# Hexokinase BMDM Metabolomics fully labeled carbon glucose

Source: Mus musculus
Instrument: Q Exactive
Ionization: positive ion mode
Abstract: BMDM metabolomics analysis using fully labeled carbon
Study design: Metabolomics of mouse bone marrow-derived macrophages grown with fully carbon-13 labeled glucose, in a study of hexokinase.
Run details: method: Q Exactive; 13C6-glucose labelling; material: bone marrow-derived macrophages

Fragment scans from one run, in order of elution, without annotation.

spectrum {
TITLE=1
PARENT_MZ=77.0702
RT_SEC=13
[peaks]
[50.506,15]
[53.238,14]
[58.047,17]
[58.665,21]
[59.060,1000]
[60.044,559]
[63.190,15]
[72.072,52]
[77.070,878]
}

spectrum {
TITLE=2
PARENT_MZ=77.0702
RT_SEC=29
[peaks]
[50.689,17]
[57.913,17]
[59.000,17]
[59.060,1000]
[60.044,580]
[61.512,20]
[61.867,21]
[63.574,18]
[72.072,28]
[77.070,894]
}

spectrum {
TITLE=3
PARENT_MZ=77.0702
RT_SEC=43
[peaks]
[53.318,16]
[54.306,18]
[59.060,1000]
[60.044,580]
[65.808,15]
[68.275,16]
[69.237,19]
[69.404,18]
[72.072,42]
[77.070,828]
}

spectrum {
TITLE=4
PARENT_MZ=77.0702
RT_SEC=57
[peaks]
[57.385,21]
[59.060,1000]
[60.044,613]
[61.982,15]
[72.072,45]
[77.070,932]
}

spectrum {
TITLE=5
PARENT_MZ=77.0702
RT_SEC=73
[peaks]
[59.060,1000]
[60.044,631]
[62.798,20]
[64.202,17]
[66.465,16]
[67.128,17]
[71.544,18]
[72.072,47]
[73.930,20]
[77.070,937]
}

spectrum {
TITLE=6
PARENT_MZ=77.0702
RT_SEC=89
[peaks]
[52.478,17]
[59.060,1000]
[60.044,592]
[61.888,20]
[68.431,18]
[70.261,17]
[72.072,52]
[73.137,17]
[75.275,18]
[77.070,921]
}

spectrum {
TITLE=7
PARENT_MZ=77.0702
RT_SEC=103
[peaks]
[55.280,17]
[59.060,1000]
[60.044,667]
[61.520,20]
[67.498,18]
[67.626,16]
[72.072,49]
[77.070,928]
}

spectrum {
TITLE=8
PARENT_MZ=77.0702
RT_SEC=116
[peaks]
[51.684,15]
[53.819,16]
[59.060,1000]
[60.044,607]
[60.237,17]
[72.072,34]
[77.070,866]
}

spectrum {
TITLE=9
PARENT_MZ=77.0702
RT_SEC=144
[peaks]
[51.502,18]
[52.724,22]
[59.060,988]
[59.338,18]
[59.672,17]
[60.044,587]
[63.671,19]
[72.072,40]
[77.070,1000]
}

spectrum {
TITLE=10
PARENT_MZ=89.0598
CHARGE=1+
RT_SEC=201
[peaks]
[53.720,42]
[64.577,49]
[65.755,47]
[65.758,49]
[72.081,1000]
[74.135,59]
}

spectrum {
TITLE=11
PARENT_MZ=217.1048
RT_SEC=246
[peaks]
[142.104,60]
[182.135,151]
[200.145,330]
[217.105,1000]
}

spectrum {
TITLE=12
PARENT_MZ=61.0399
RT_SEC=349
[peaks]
[61.029,203]
[61.040,1000]
[61.048,192]
}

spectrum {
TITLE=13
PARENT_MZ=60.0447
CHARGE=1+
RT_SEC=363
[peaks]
[51.838,1000]
[52.695,967]
}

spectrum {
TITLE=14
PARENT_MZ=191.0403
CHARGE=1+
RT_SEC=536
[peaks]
[62.982,102]
[138.892,52]
[173.030,350]
[191.040,1000]
}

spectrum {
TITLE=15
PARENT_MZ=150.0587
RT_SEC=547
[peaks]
[62.982,1000]
[97.081,42]
[120.003,911]
}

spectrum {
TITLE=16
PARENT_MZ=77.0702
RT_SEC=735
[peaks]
[59.060,1000]
[60.044,581]
[67.672,24]
[67.810,19]
[70.607,22]
[72.072,35]
[77.070,878]
}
